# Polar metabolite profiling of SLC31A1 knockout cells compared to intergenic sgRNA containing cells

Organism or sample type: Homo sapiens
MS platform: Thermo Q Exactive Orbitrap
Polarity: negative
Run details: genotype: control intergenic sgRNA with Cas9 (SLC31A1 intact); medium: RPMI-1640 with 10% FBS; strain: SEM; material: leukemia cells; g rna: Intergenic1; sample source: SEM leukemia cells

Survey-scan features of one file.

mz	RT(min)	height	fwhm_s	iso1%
118.999	12.95	1.9e6	43	-
76.970	12.95	8.6e5	333	-
240.015	12.95	2.8e5	14	-
290.052	12.95	2.4e5	18	-
302.023	12.95	1.9e5	21	-
197.046	12.95	1.8e5	20	-
309.046	12.97	1.6e6	47	13
185.009	12.97	5.5e5	11	-
267.014	12.99	2.8e5	18	-
128.035	13.01	1.1e6	247	-
112.988	13.01	6.2e5	5	-
405.068	13.01	2.9e5	87	-
521.983	13.02	1.4e6	15	15
543.950	13.02	3.8e5	14	29
437.057	13.02	2.9e5	18	-
392.056	13.02	2.1e5	29	-
265.020	13.04	6.0e5	15	12
145.014	13.06	1.7e6	14	5
352.052	13.06	7.0e5	34	-
295.031	13.06	5.2e5	28	-
87.009	13.08	1.4e6	13	-
75.009	13.08	1.2e6	19	-
339.057	13.08	2.9e5	28	-
416.083	13.08	2.0e5	21	-
112.988	13.10	1.2e6	8	-
170.994	13.10	6.0e5	12	-
276.072	13.12	1.1e6	12	11
320.063	13.12	6.1e5	12	13
391.052	13.16	1.3e6	30	-
507.079	13.16	9.9e5	18	16
251.041	13.16	2.9e5	21	-
340.031	13.16	2.4e5	16	-
228.999	13.18	4.3e5	13	-
379.052	13.18	4.3e5	59	-
477.069	13.18	3.6e5	16	-
252.999	13.18	2.2e5	16	-
291.036	13.20	7.8e5	109	-
506.083	13.20	2.6e5	16	-
350.036	13.20	2.5e5	13	-
371.026	13.22	8.5e5	16	-
177.041	13.24	3.4e5	11	-
233.030	13.26	6.0e5	24	-
353.036	13.28	6.5e5	15	11
254.031	13.28	4.2e5	13	-
117.986	13.28	2.9e5	23	-
235.010	13.32	2.3e6	15	9
197.009	13.32	1.8e6	15	8
239.020	13.32	1.3e6	12	11
255.015	13.32	1.0e6	12	12
321.967	13.32	8.2e5	24	15
268.994	13.32	3.1e5	14	-
211.025	13.34	7.1e5	12	-
306.047	13.34	6.5e5	15	20
301.020	13.36	1.5e6	19	13
322.042	13.36	1.8e5	18	-
232.046	13.38	1.8e6	11	9
341.015	13.38	1.4e6	15	16
276.036	13.38	1.4e6	12	10
262.057	13.38	9.1e5	13	9
203.020	13.40	6.4e5	21	-
204.051	13.40	4.5e5	14	-
115.040	13.40	3.5e5	18	-
315.000	13.44	2.8e5	14	-
205.035	13.46	4.6e5	15	-
215.020	13.46	4.6e5	22	-
225.999	13.46	3.7e5	15	-
189.041	13.46	3.6e5	14	-
155.000	13.46	2.0e5	6	-
261.025	13.48	1.0e6	47	12
369.047	13.48	1.9e5	139	-
169.014	13.49	7.0e5	16	10
132.030	13.49	4.3e5	11	-
204.999	13.51	1.2e6	13	7
204.015	13.51	2.7e5	11	-
463.054	13.51	2.2e5	15	-
270.025	13.53	5.7e5	18	-
237.025	13.53	2.7e5	14	-
218.031	13.53	2.2e5	12	-
366.068	13.53	1.8e5	14	-
213.004	13.55	1.0e6	12	11
403.052	13.55	4.8e5	71	20
174.041	13.55	2.3e5	14	-
346.041	13.55	2.0e5	61	-
393.068	13.57	9.2e5	14	-
247.010	13.57	7.6e5	18	10
347.026	13.59	1.0e6	20	15
219.015	13.59	7.7e5	14	-
370.042	13.59	3.4e5	19	-
130.015	13.59	3.3e5	9	-
316.031	13.61	8.9e5	26	13
201.999	13.61	4.2e5	11	-
272.041	13.61	3.2e5	19	-
228.999	13.61	2.9e5	14	-
292.067	13.61	1.8e5	13	-
161.009	13.63	1.4e6	14	6
359.026	13.63	1.2e6	15	16
304.031	13.63	1.1e6	24	12
286.021	13.63	4.6e5	24	-
149.009	13.63	3.2e5	27	-
228.051	13.63	3.2e5	16	-
367.052	13.67	4.6e5	44	16
174.988	13.67	3.7e5	12	-
350.036	13.67	3.1e5	12	-
142.999	13.67	2.1e5	15	-
463.073	13.67	1.9e5	120	-
394.062	13.69	4.7e5	15	12
400.052	13.69	1.8e5	95	-
259.046	13.71	2.8e5	35	-
240.015	13.71	2.4e5	23	-
193.035	13.71	1.8e5	21	-
303.036	13.73	1.1e6	44	11
262.020	13.73	3.1e5	12	-
493.064	13.73	1.9e5	23	-
265.020	13.75	2.2e6	13	9
187.025	13.75	1.5e6	15	8
199.025	13.75	1.2e6	18	9
155.035	13.75	1.1e6	16	10
353.036	13.75	4.2e5	54	-
125.024	13.77	9.0e5	20	-
251.041	13.77	2.5e5	15	-
115.999	13.77	1.8e5	14	-
210.005	13.79	1.0e6	11	10
364.052	13.79	2.5e5	24	-
166.015	13.81	6.2e5	12	-
342.045	13.81	5.6e5	14	13
122.025	13.81	3.3e5	13	-
407.047	13.81	3.0e5	88	-
284.041	13.81	2.8e5	15	-
445.062	13.81	2.3e5	99	-
281.051	13.81	1.9e5	15	-
451.073	13.81	1.9e5	31	-
240.051	13.83	1.8e6	13	11
175.025	13.83	4.6e5	31	-
292.031	13.83	4.3e5	15	-
110.025	13.83	4.3e5	13	-
154.998	13.83	3.6e5	26	-
216.051	13.83	3.1e5	11	-
285.036	13.85	3.2e5	15	-
287.004	13.87	1.6e6	12	11
343.031	13.87	4.9e5	157	16
331.031	13.89	1.0e6	98	-
101.024	13.91	5.7e5	14	-
345.047	13.91	5.2e5	138	-
328.031	13.91	2.3e5	77	-
457.062	13.91	1.9e5	71	-
323.026	13.95	5.7e5	26	-
217.035	13.95	5.2e5	22	-
112.988	13.95	2.5e5	9	-
299.005	13.95	1.7e5	14	-
373.042	13.96	1.9e6	19	14
355.052	13.96	6.4e5	13	11
317.015	13.96	5.4e5	20	-
166.054	13.98	5.3e5	349	-
282.026	13.98	3.8e5	14	-
383.026	13.98	2.7e5	27	-
419.047	14.00	8.8e5	34	-
283.010	14.00	4.8e5	18	-
293.015	14.00	3.5e5	59	-
198.989	14.04	7.6e5	12	9
284.005	14.04	2.0e5	16	-
334.042	14.06	1.4e6	16	13
113.024	14.06	3.9e5	13	-
487.073	14.06	2.0e5	27	-
263.004	14.08	1.9e5	20	-
365.037	14.10	3.5e5	55	-
437.057	14.12	1.1e6	22	17
345.010	14.12	6.4e5	16	15
361.042	14.12	6.2e5	98	-
449.058	14.12	2.8e5	102	-
333.047	14.14	8.4e5	69	10
427.052	14.14	1.8e5	109	-
295.031	14.16	5.6e5	15	-
385.042	14.16	3.4e5	111	-
415.052	14.16	2.4e5	131	-
285.025	14.18	5.3e5	24	-
315.047	14.18	4.7e5	13	-
237.025	14.18	3.6e5	16	-
355.031	14.18	2.7e5	198	-
358.041	14.18	2.1e5	78	-
281.015	14.18	1.9e5	14	-
247.010	14.20	6.5e5	15	-
112.004	14.28	3.1e5	12	-
173.104	14.30	1.9e6	19	6
197.009	14.30	8.8e5	41	-
243.015	14.32	8.8e5	55	11
151.004	14.32	7.2e5	34	8
123.009	14.32	5.0e5	39	-
295.010	14.32	2.4e5	16	-
131.083	14.34	6.5e5	18	-
252.999	14.34	2.6e5	13	-
138.093	14.34	2.0e5	20	-
195.086	14.34	1.7e5	21	-
183.113	14.36	8.7e5	18	-
522.073	14.36	3.5e5	18	-
219.015	14.36	3.2e5	15	-
387.021	14.38	4.1e5	20	18
409.063	14.38	3.4e5	14	-
259.010	14.42	8.9e5	19	10
304.031	14.42	3.5e5	19	-
289.020	14.43	1.6e6	43	11
273.025	14.43	1.3e6	20	12
212.020	14.43	6.3e5	13	9
401.036	14.43	5.7e5	26	16
325.041	14.43	3.0e5	15	-
242.031	14.47	3.0e5	19	-
173.009	14.55	5.1e5	20	-
298.021	14.55	3.2e5	82	-
256.010	14.57	1.7e5	18	-
227.020	14.59	1.3e6	65	-
240.999	14.59	8.7e5	20	-
377.037	14.61	4.0e5	129	-
196.025	14.61	2.0e5	18	-
329.015	14.63	3.5e5	57	-
181.014	14.65	1.4e6	46	9
329.052	14.65	5.4e5	39	17
327.036	14.67	3.6e5	130	12
241.035	14.67	3.5e5	17	-
359.062	14.67	1.8e5	36	-
463.054	14.67	1.8e5	15	-
302.016	14.69	1.1e6	13	11
170.010	14.69	2.5e5	15	-
214.000	14.73	3.4e5	13	-
196.976	14.73	2.2e5	14	-
213.004	14.75	4.3e5	24	-
275.052	14.75	1.8e5	12	-
150.020	14.79	1.7e5	14	-
225.999	14.81	8.9e5	18	9
194.010	14.81	1.7e5	17	-
305.015	14.83	4.6e5	99	-
185.009	14.83	2.4e5	21	-
275.005	14.87	1.2e6	14	12
231.015	14.87	5.9e5	14	10
221.030	14.87	3.4e5	14	-
179.020	14.87	2.5e5	13	-
443.047	14.87	1.8e5	158	-
194.906	14.91	2.0e6	58	-
291.036	14.91	5.0e5	14	14
375.021	14.91	2.7e5	36	-
154.015	14.93	3.8e5	15	-
112.937	14.95	3.8e5	31	-
389.037	14.97	8.0e5	38	16
116.928	14.97	6.7e5	201	-
149.009	14.97	5.7e5	12	-
219.051	14.97	2.0e5	13	-
195.906	14.99	3.3e5	50	-
258.026	14.99	3.0e5	12	-
333.010	14.99	1.9e5	19	-
252.015	15.09	1.9e5	18	-
258.921	15.13	2.0e5	253	-
325.020	15.15	6.4e5	18	13
431.047	15.15	2.7e5	137	-
381.031	15.15	2.0e5	17	-
249.025	15.19	6.6e5	13	12
228.999	15.19	6.5e5	14	9
209.009	15.23	1.0e6	31	11
228.015	15.27	6.6e5	12	10
187.025	15.33	8.9e5	13	9
153.019	15.38	9.4e5	21	10
155.035	15.38	3.9e5	29	-
137.024	15.40	7.0e5	30	-
213.004	15.42	6.3e5	21	11
240.999	15.42	5.6e5	17	-
222.989	15.42	4.4e5	18	-
225.004	15.44	1.9e6	17	10
238.983	15.44	2.0e5	14	-
363.021	15.44	1.9e5	45	-
335.026	15.46	2.4e6	14	12
252.999	15.46	1.1e6	18	10
178.999	15.46	4.3e5	13	-
268.994	15.48	9.9e5	14	14
194.994	15.48	4.1e5	42	-
256.010	15.48	3.8e5	15	-
166.999	15.48	2.7e5	19	-
287.005	15.50	1.2e6	19	12
255.015	15.50	7.2e5	51	12
206.994	15.50	3.6e5	13	-
231.015	15.52	1.5e6	13	9
320.026	15.52	4.0e5	9	-
204.051	15.52	2.8e5	11	-
276.036	15.54	5.0e5	11	-
232.046	15.54	3.1e5	11	-
158.925	15.56	2.4e5	19	-
459.042	15.56	2.0e5	37	-
318.858	15.58	1.1e6	15	-
260.874	15.58	3.5e5	20	-
299.005	15.58	2.2e5	15	-
340.840	15.58	2.1e5	14	-
447.042	15.60	2.5e5	46	-
451.037	15.62	2.8e5	13	-
417.031	15.64	2.4e5	55	-
115.004	15.66	3.8e5	14	-
341.016	15.66	3.1e5	50	-
312.036	15.66	2.2e5	21	-
256.994	15.68	4.0e5	43	-
405.032	15.72	1.9e5	45	-
413.036	15.72	1.8e5	166	-
268.010	15.76	3.0e5	31	-
345.010	15.80	1.9e5	50	-
410.960	15.84	1.7e6	19	17
387.021	15.86	2.7e5	30	-
284.989	15.94	5.8e5	20	-
215.020	16.00	5.0e5	16	9
199.025	16.00	3.7e5	16	-
153.019	16.02	9.4e5	18	8
171.030	16.02	4.2e5	16	-
222.989	16.06	3.7e5	14	-
268.994	16.08	1.1e6	16	10
444.948	16.10	7.8e5	24	17
303.000	16.10	3.1e5	16	-
313.020	16.20	8.7e5	18	13
357.010	16.22	4.7e5	17	-
351.003	16.30	1.7e5	18	-
214.984	16.32	1.2e6	13	8
389.037	16.34	6.4e5	17	13
272.883	16.48	4.8e5	116	-
305.015	16.48	2.5e5	14	-
250.948	16.50	2.1e5	127	-
237.004	16.52	3.2e5	17	25
234.989	16.52	1.9e5	14	-
328.925	16.56	3.5e5	123	-
484.880	16.68	4.2e5	86	29
407.902	16.68	3.0e5	95	-
406.903	16.74	1.4e6	96	-
240.999	16.80	4.9e5	16	13
135.945	16.82	1.9e5	112	-
172.958	16.84	1.9e6	62	-
170.997	16.88	3.1e5	120	-
231.974	16.96	5.2e5	17	8
408.899	16.96	1.8e5	97	-
268.010	17.00	5.1e5	18	18
292.891	17.10	2.5e5	76	-
237.125	17.20	4.6e5	264	-
96.977	17.22	3.0e5	17	-
293.176	17.36	5.5e5	325	-
313.931	17.36	1.7e5	36	-
232.925	17.48	8.7e5	54	-
96.977	17.50	3.1e5	18	-
174.955	17.56	2.6e5	52	-
154.947	17.58	1.7e6	57	-
173.958	17.60	3.6e5	55	-
155.947	17.60	1.8e5	52	-
94.993	17.62	4.0e5	10	-
96.977	17.64	2.8e5	5	-
94.993	17.66	4.4e5	21	-
145.014	17.66	3.9e5	18	-
96.977	17.70	2.6e5	34	-
127.999	17.72	2.8e5	31	-
145.014	17.76	3.7e5	14	6
138.020	17.80	4.8e5	20	-
80.012	17.82	1.2e6	5	-
266.929	17.90	2.5e5	36	-
228.923	17.94	3.4e5	6	-
134.973	17.94	3.4e5	24	-
372.893	17.96	2.5e5	30	-
162.903	17.96	2.1e5	11	-
162.953	17.98	7.0e5	9	-
122.972	17.98	2.6e5	17	-
860.387	17.98	1.8e5	5	-
588.836	17.99	2.1e5	21	-
384.876	17.99	1.7e5	7	-
204.971	18.01	1.6e6	24	-
171.960	18.01	8.8e5	24	-
343.897	18.01	8.8e5	20	-
416.899	18.01	8.0e5	21	-
246.942	18.01	7.0e5	22	-
228.943	18.01	6.8e5	9	-
613.301	18.01	6.0e5	14	-
707.773	18.01	4.7e5	13	-
188.930	18.01	3.2e5	15	-
454.352	18.01	2.6e5	18	81
163.994	18.01	2.4e5	13	-
268.939	18.01	2.2e5	23	-
150.962	18.01	1.9e5	15	-
386.881	18.01	1.8e5	10	-
368.384	18.03	2.0e6	16	61
164.964	18.03	1.3e6	22	-
484.850	18.03	1.3e6	18	-
908.712	18.03	1.2e6	16	-
295.405	18.03	8.7e5	15	-
162.954	18.03	7.4e5	14	-
633.296	18.03	6.7e5	15	64
508.835	18.03	4.8e5	18	-
190.955	18.03	4.8e5	23	-
789.408	18.03	4.5e5	24	-
334.917	18.03	4.3e5	20	-
294.921	18.03	4.3e5	13	-
229.025	18.03	3.2e5	23	-
878.215	18.03	3.1e5	15	-
489.853	18.03	3.0e5	11	-
122.972	18.03	2.7e5	20	-
79.865	18.03	2.6e5	10	-
372.957	18.03	2.2e5	33	-
103.414	18.03	2.1e5	10	-
246.898	18.03	1.9e5	10	-
791.744	18.05	2.4e6	14	12
277.925	18.05	1.3e6	22	-
310.935	18.05	1.1e6	22	-
82.975	18.05	9.5e5	22	-
162.967	18.05	8.4e5	23	-
931.696	18.05	6.8e5	13	48
